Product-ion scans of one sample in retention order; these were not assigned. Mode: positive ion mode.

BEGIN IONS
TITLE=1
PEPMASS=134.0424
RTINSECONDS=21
82.0384 121
91.0528 144
92.0226 178
94.0398 178
107.0472 51
110.0330 999
119.0337 783
120.0173 154
END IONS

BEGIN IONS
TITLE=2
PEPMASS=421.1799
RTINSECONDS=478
120.9118 60
122.9078 36
134.9257 94
146.9759 62
152.9355 64
162.9874 32
163.9862 49
164.9382 68
164.9820 229
178.9599 31
180.9495 36
181.9506 140
182.9482 999
183.9509 131
184.9462 297
200.9579 48
202.9527 63
313.2705 72
314.2809 34
END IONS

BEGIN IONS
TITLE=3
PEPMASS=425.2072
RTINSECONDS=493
285.1374 37
309.1826 55
325.2150 999
326.2179 357
327.2131 36
336.0984 42
338.0946 500
339.0993 93
395.1566 71
END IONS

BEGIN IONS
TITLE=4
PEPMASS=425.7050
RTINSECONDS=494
175.1092 47
309.1838 84
322.0651 75
325.2143 999
326.2153 354
327.2134 58
338.0958 270
339.0964 72
END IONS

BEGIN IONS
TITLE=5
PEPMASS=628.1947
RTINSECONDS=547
91.0572 44
149.0424 92
223.0615 504
224.0621 145
225.0404 270
266.9966 200
281.0488 193
282.0500 59
285.0068 266
286.0068 87
287.0043 41
288.0054 39
297.0773 112
298.0811 49
299.0598 380
300.0589 89
301.0599 85
341.0154 122
355.0672 999
356.0689 330
357.0654 231
358.0730 66
359.0282 187
360.0328 72
361.0258 80
371.1005 153
372.0954 58
373.0935 68
429.0951 61
625.0362 59
END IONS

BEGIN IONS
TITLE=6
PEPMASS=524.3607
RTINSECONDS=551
507.4152 51
508.4110 56
509.3835 41
522.5957 278
524.3586 999
END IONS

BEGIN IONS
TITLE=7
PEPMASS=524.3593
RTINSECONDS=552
507.4108 60
522.5986 204
524.3573 999
END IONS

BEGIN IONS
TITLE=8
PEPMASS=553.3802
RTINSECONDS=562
550.6276 465
551.6310 267
553.3810 999
END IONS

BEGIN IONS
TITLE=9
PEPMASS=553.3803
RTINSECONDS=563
550.6270 279
551.6299 148
553.3819 999
END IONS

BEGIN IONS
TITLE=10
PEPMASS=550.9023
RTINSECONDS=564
173.1453 999
299.3035 904
END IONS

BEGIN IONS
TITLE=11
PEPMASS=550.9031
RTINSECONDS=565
282.2794 999
296.2610 988
298.3511 912
END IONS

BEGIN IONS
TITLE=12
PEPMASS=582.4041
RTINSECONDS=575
173.1514 19
558.0189 30
582.4034 999
END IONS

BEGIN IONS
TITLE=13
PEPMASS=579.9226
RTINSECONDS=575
115.1078 999
427.2986 987
END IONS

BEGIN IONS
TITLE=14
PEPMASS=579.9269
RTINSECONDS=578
173.1507 999
END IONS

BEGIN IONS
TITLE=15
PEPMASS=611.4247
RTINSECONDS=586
609.3421 67
611.4247 999
END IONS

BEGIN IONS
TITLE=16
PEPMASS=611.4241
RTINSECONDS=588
609.3378 18
611.4232 999
END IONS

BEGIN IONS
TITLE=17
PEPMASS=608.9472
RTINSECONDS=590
609.3380 999
END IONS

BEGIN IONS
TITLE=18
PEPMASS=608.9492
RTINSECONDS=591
607.4151 999
END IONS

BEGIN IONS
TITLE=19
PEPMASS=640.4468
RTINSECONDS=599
640.0573 19
640.4463 999
640.9457 688
END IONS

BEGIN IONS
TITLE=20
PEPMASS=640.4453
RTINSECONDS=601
173.1506 19
640.4442 999
END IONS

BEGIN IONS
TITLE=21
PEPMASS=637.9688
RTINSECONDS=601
115.1108 523
173.1532 999
END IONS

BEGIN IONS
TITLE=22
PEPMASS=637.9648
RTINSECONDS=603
173.1471 999
END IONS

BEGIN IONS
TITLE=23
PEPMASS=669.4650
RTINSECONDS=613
669.4662 999
END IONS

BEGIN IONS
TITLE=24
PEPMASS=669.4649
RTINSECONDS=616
173.1513 16
669.4648 999
END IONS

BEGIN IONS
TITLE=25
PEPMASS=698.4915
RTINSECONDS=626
698.4868 999
698.9889 857
END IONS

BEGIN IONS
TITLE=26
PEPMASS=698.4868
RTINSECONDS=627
698.4874 999
END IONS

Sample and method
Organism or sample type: Mus musculus
Acquired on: impact
Sample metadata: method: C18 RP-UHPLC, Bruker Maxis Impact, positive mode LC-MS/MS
